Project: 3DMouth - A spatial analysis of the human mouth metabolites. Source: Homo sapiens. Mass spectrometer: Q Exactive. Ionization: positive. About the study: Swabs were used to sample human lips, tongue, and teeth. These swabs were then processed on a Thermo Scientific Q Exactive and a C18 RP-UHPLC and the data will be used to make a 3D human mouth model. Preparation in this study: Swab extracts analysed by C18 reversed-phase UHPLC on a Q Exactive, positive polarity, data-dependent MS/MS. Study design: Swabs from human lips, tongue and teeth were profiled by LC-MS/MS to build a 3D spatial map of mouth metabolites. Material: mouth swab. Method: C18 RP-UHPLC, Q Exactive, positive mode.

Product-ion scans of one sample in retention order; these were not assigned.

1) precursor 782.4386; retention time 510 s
big peaks (>50%): 103.076
mid-size peaks (10-50%): 147.102, 225.043
small peaks (<10%): 87.045, 89.060, 91.058, 95.016, 104.079, 115.076, 117.091, 133.086, 147.047, 159.101, 191.073, 226.043, 227.022, 237.079, 249.079, 255.090, 295.104, 313.114, 782.439

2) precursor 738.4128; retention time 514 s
big peaks (>50%): 103.076
mid-size peaks (10-50%): 147.047, 147.101, 225.043
small peaks (<10%): 87.045, 89.060, 91.058, 95.016, 104.079, 115.076, 117.091, 133.086, 159.102, 191.073, 195.050, 207.087, 226.043, 227.022, 237.079, 249.079, 255.089, 738.411

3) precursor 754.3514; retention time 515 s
big peaks (>50%): 91.058, 103.076, 285.009, 355.070
mid-size peaks (10-50%): 147.101, 286.010, 309.278, 356.070, 357.068, 373.080
small peaks (<10%): 89.060, 93.037, 104.079, 133.086, 268.978, 287.008, 303.020, 304.020, 310.281, 374.081, 375.078, 754.352

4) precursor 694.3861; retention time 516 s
big peaks (>50%): 103.076
mid-size peaks (10-50%): 147.102, 225.043
small peaks (<10%): 89.060, 91.058, 104.079, 115.076, 133.086, 147.047, 159.101, 181.071, 191.073, 207.087, 226.043, 227.022, 235.100, 237.079, 251.113, 255.090, 281.105, 313.113, 694.385

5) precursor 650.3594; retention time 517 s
big peaks (>50%): 103.076
mid-size peaks (10-50%): 147.102, 225.043, 237.079
small peaks (<10%): 89.060, 91.058, 104.079, 115.075, 133.086, 147.047, 159.102, 181.071, 191.073, 207.087, 226.043, 227.022, 238.080, 249.079, 251.112, 255.089, 281.105, 650.359

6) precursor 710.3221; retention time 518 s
big peaks (>50%): 91.058, 355.070
mid-size peaks (10-50%): 103.076, 147.101, 285.009, 286.009, 303.020, 309.278, 356.070, 357.068, 373.080
small peaks (<10%): 89.060, 104.079, 133.086, 177.094, 268.978, 287.008, 304.021, 310.282, 374.081, 375.078, 710.326

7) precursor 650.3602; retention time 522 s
big peaks (>50%): 103.076
mid-size peaks (10-50%): 91.058, 147.101, 225.043
small peaks (<10%): 89.060, 104.079, 115.076, 133.086, 147.047, 181.071, 207.087, 226.043, 237.079, 251.112, 255.089, 281.105, 285.009, 309.278, 310.282, 355.070, 356.070, 650.359

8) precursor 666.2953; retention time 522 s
big peaks (>50%): 309.278, 355.069
mid-size peaks (10-50%): 91.058, 103.076, 285.009, 310.282, 356.070
small peaks (<10%): 81.070, 83.086, 89.060, 95.086, 133.068, 133.086, 147.101, 268.978, 286.010, 287.007, 303.020, 357.068, 373.080, 374.081

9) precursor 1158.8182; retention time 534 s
big peaks (>50%): 199.133, 309.278
mid-size peaks (10-50%): 103.076, 109.101, 200.136, 310.282
small peaks (<10%): 81.070, 83.086, 89.060, 93.070, 95.086, 97.102, 133.086, 147.102, 353.305, 1158.804

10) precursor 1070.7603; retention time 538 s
big peaks (>50%): 199.133, 309.278
mid-size peaks (10-50%): 103.076, 109.101, 200.136, 310.282
small peaks (<10%): 81.070, 83.086, 89.060, 95.086, 133.086, 147.101, 353.305, 1070.754

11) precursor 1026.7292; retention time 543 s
big peaks (>50%): 199.133, 309.278
mid-size peaks (10-50%): 103.076, 200.136, 310.282
small peaks (<10%): 81.070, 83.086, 87.045, 89.060, 95.086, 97.101, 109.101, 133.086, 147.101, 353.305, 1026.730

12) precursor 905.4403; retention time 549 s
big peaks (>50%): 905.439
mid-size peaks (10-50%): 103.076, 147.101
small peaks (<10%): 87.045, 89.060, 91.058, 95.016, 104.079, 115.076, 117.091, 133.086, 145.068, 147.047, 148.105, 167.055, 191.073, 225.042, 299.061, 447.347

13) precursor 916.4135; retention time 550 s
big peaks (>50%): 103.076, 359.028
mid-size peaks (10-50%): 89.060, 91.058, 147.101, 167.055, 360.028, 361.026, 429.089, 430.089
small peaks (<10%): 95.016, 104.079, 133.086, 147.047, 149.045, 225.043, 341.016, 342.996, 431.086, 447.100, 447.347, 916.422

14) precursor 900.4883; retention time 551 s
big peaks (>50%): 103.076
mid-size peaks (10-50%): 89.060, 147.102, 167.055, 299.061
small peaks (<10%): 87.045, 91.058, 95.016, 104.079, 115.077, 117.091, 133.086, 147.047, 149.045, 159.102, 171.138, 191.073, 225.043, 237.079, 255.232, 300.062, 369.122

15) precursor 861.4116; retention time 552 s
big peaks (>50%): 861.413
mid-size peaks (10-50%): 103.076
small peaks (<10%): 87.045, 89.060, 91.058, 95.016, 104.079, 117.091, 133.086, 145.068, 147.047, 147.101, 167.055, 191.074, 195.051, 225.043, 227.022, 285.010, 299.062, 301.059, 359.029, 447.347

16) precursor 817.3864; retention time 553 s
big peaks (>50%): 817.387
mid-size peaks (10-50%): 103.076
small peaks (<10%): 87.045, 89.060, 95.016, 104.079, 115.076, 117.091, 133.086, 145.067, 147.047, 147.101, 148.105, 167.055, 177.111, 191.074, 195.050, 225.042, 299.062, 359.030, 418.996, 535.309

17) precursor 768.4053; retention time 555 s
big peaks (>50%): 103.076
mid-size peaks (10-50%): 147.101, 167.055, 299.061
small peaks (<10%): 89.060, 95.016, 104.079, 115.076, 133.086, 147.047, 149.045, 159.102, 181.071, 191.073, 207.087, 225.043, 237.079, 251.112, 255.090, 300.062, 311.097, 768.404

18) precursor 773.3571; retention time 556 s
big peaks (>50%): 773.360
mid-size peaks (10-50%): 103.076
small peaks (<10%): 87.044, 89.060, 91.058, 95.016, 104.079, 117.091, 133.086, 145.068, 147.047, 147.101, 148.105, 167.055, 191.073, 195.050, 225.043, 299.061, 359.027, 418.995, 447.347, 491.281

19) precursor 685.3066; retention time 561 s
big peaks (>50%): 685.307
mid-size peaks (10-50%): 103.076
small peaks (<10%): 87.044, 89.060, 91.058, 95.016, 104.079, 117.091, 133.086, 145.068, 147.047, 147.101, 148.105, 167.055, 191.073, 225.043, 270.316, 299.062, 309.278, 359.027, 403.230, 447.345

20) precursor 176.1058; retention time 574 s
big peaks (>50%): 134.071, 135.079, 176.106
mid-size peaks (10-50%): 82.053, 94.053, 95.061, 136.086
small peaks (<10%): 81.045, 83.061, 93.045, 108.057, 108.068, 109.077, 110.072, 120.056, 122.071, 136.074, 137.082, 137.094, 149.082, 153.090, 161.082

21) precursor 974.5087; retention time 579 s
big peaks (>50%): 103.076
mid-size peaks (10-50%): 147.101, 239.095
small peaks (<10%): 87.045, 89.060, 91.058, 95.017, 104.079, 115.077, 117.091, 133.088, 147.047, 159.101, 167.055, 191.073, 225.043, 237.083, 240.100, 285.009, 299.061, 300.061, 974.494

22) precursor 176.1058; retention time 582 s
big peaks (>50%): 135.079, 176.106
mid-size peaks (10-50%): 82.053, 94.053, 95.061, 134.071, 136.086
small peaks (<10%): 83.061, 93.045, 97.076, 107.061, 108.068, 109.077, 110.072, 120.056, 122.071, 136.074, 137.082, 148.087, 149.082, 153.089, 161.082

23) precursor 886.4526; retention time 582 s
big peaks (>50%): 103.076
mid-size peaks (10-50%): 147.101, 239.095
small peaks (<10%): 87.045, 89.061, 91.058, 95.016, 104.080, 115.077, 117.091, 133.086, 147.047, 159.102, 167.055, 191.074, 225.043, 237.083, 240.099, 299.061, 300.062, 447.347, 886.448

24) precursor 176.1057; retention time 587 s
big peaks (>50%): 134.071, 135.079, 176.106
mid-size peaks (10-50%): 82.053, 94.053, 95.061
small peaks (<10%): 83.061, 93.045, 96.069, 97.076, 108.068, 109.040, 110.072, 120.056, 122.071, 136.074, 136.085, 137.082, 148.087, 149.082, 153.089, 161.082

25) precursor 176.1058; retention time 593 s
big peaks (>50%): 134.071, 135.079, 176.106
mid-size peaks (10-50%): 82.053, 93.045, 94.053, 95.061, 136.086
small peaks (<10%): 81.045, 83.061, 97.076, 108.068, 109.040, 110.072, 120.056, 122.071, 136.074, 137.082, 148.087, 149.082, 153.089, 161.082

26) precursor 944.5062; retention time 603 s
big peaks (>50%): 103.076
mid-size peaks (10-50%): 89.061, 147.101
small peaks (<10%): 87.045, 91.058, 95.016, 104.080, 117.091, 133.088, 145.070, 147.049, 167.055, 189.097, 191.077, 195.053, 225.043, 227.025, 270.320, 299.061, 344.982, 359.029, 447.355

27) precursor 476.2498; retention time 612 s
big peaks (>50%): 155.072, 200.237, 433.206
mid-size peaks (10-50%): 173.083, 201.243, 434.219
small peaks (<10%): 81.014, 85.077, 111.045, 114.041, 217.109, 306.900, 389.184, 435.220

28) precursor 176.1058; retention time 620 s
big peaks (>50%): 134.071, 135.079, 176.106
mid-size peaks (10-50%): 82.053, 94.053, 95.061
small peaks (<10%): 83.061, 93.045, 97.077, 108.068, 109.040, 109.077, 110.072, 120.056, 122.071, 136.074, 136.085, 137.082, 148.087, 149.082, 153.090, 161.082

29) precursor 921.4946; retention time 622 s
big peaks (>50%): 103.076
mid-size peaks (10-50%): 89.061, 147.102
small peaks (<10%): 87.045, 91.059, 95.016, 104.079, 117.092, 133.088, 147.047, 167.058, 195.053, 225.043, 270.320, 285.014, 299.067, 309.284, 359.030

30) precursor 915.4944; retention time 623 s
big peaks (>50%): 103.076
mid-size peaks (10-50%): 89.060, 147.101
small peaks (<10%): 87.046, 91.058, 95.016, 104.080, 117.093, 133.088, 147.049, 167.058, 191.076, 195.054, 225.046, 299.061, 359.035, 447.357

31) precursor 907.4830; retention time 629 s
big peaks (>50%): 103.076
mid-size peaks (10-50%): 89.060, 147.103
small peaks (<10%): 87.045, 91.058, 95.016, 104.080, 117.092, 133.086, 145.070, 147.047, 167.058, 195.051, 225.043, 270.316, 299.062, 359.033, 447.353

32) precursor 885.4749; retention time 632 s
big peaks (>50%): 103.076
mid-size peaks (10-50%): 89.060, 147.102
small peaks (<10%): 87.045, 91.058, 95.016, 104.079, 133.086, 145.070, 147.049, 167.057, 195.053, 225.043, 227.025, 299.062, 359.034

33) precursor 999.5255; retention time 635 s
big peaks (>50%): 103.076
mid-size peaks (10-50%): 89.061, 147.102
small peaks (<10%): 87.046, 91.059, 95.016, 104.080, 117.093, 133.088, 145.069, 147.047, 167.058, 225.043, 255.235, 269.249, 299.067, 447.356

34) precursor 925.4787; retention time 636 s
big peaks (>50%): 103.076
mid-size peaks (10-50%): 89.061, 147.101
small peaks (<10%): 87.046, 91.058, 95.017, 104.079, 115.077, 117.093, 133.086, 145.070, 147.047, 167.056, 191.076, 195.053, 225.043, 237.083, 285.013, 299.062, 359.028, 447.354

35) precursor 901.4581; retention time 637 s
big peaks (>50%): 103.076
mid-size peaks (10-50%): 89.061, 147.101
small peaks (<10%): 87.045, 91.058, 95.016, 104.079, 117.093, 133.086, 147.047, 167.057, 181.073, 225.043, 227.026, 285.014, 299.067, 309.283, 359.032, 447.356

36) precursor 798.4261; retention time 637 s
big peaks (>50%): 103.076
mid-size peaks (10-50%): 89.060, 147.101
small peaks (<10%): 87.045, 91.058, 95.016, 104.080, 133.086, 147.049, 167.058, 225.046, 299.067, 495.283

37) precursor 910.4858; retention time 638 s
big peaks (>50%): 103.076
mid-size peaks (10-50%): 89.061, 147.102
small peaks (<10%): 87.046, 91.059, 95.016, 104.079, 133.086, 145.070, 147.049, 167.057, 191.076, 225.046, 227.025, 299.061, 359.035

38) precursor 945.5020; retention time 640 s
big peaks (>50%): 103.076
mid-size peaks (10-50%): 89.060, 147.103
small peaks (<10%): 87.045, 91.058, 95.017, 104.080, 133.086, 145.069, 147.047, 167.058, 225.046, 239.099, 299.061, 359.034, 447.355

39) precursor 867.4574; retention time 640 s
big peaks (>50%): 103.076
mid-size peaks (10-50%): 89.061, 147.103
small peaks (<10%): 87.045, 91.058, 95.016, 104.080, 117.093, 133.088, 145.070, 147.047, 167.057, 225.043, 299.062

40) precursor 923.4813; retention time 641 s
big peaks (>50%): 103.076
mid-size peaks (10-50%): 89.061, 147.101
small peaks (<10%): 87.045, 91.058, 95.016, 104.079, 117.092, 133.088, 145.070, 147.047, 167.056, 177.114, 195.053, 225.043, 227.025, 285.014, 299.062, 355.074, 359.028, 447.356

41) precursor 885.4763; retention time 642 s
big peaks (>50%): 103.076
mid-size peaks (10-50%): 89.061, 147.101
small peaks (<10%): 87.045, 91.058, 95.016, 104.080, 133.088, 147.049, 167.058, 225.047, 285.012, 299.067

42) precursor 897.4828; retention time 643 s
big peaks (>50%): 103.076
mid-size peaks (10-50%): 89.060, 147.104, 309.279
small peaks (<10%): 87.045, 91.058, 95.017, 104.080, 117.092, 133.088, 147.047, 167.057, 225.046, 299.067, 495.286

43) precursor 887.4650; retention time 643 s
big peaks (>50%): 103.076
mid-size peaks (10-50%): 147.101
small peaks (<10%): 87.045, 89.061, 91.059, 95.017, 104.079, 133.088, 147.049, 225.046, 299.066

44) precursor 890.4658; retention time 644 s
big peaks (>50%): 103.076
mid-size peaks (10-50%): 89.061, 147.101
small peaks (<10%): 87.045, 91.059, 95.016, 104.080, 117.092, 133.086, 147.049, 167.057, 200.239, 225.046, 227.025, 270.317, 299.066, 359.032, 447.353

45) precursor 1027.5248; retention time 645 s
big peaks (>50%): 103.076
mid-size peaks (10-50%): 89.060, 147.104, 270.316
small peaks (<10%): 87.045, 91.058, 95.017, 104.080, 133.087, 145.069, 147.049, 177.114, 225.046, 299.066, 319.177, 407.232, 447.353

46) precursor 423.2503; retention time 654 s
big peaks (>50%): 174.990, 189.005, 359.209, 377.218
mid-size peaks (10-50%): 116.973, 116.986, 145.017, 158.997, 173.011, 177.009, 179.002, 185.012, 187.028, 191.003, 191.023, 199.029, 332.821, 341.203, 360.213, 361.209, 378.224, 395.235

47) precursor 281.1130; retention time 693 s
big peaks (>50%): 219.076
mid-size peaks (10-50%): 89.061, 107.072, 175.053, 193.097, 208.887, 220.080, 231.899, 236.882, 237.087, 241.886, 253.884, 259.899
small peaks (<10%): 84.961, 113.965, 147.057, 150.028, 200.202, 213.891, 226.897, 249.913, 264.874

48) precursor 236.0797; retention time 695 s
big peaks (>50%): 213.922
mid-size peaks (10-50%): 155.070, 173.081, 183.912, 201.923, 203.938, 218.110, 219.051, 219.934, 231.937
small peaks (<10%): 89.061, 90.978, 101.061, 111.045, 129.056, 156.076, 174.087, 185.930, 193.100, 214.087, 214.927, 217.110
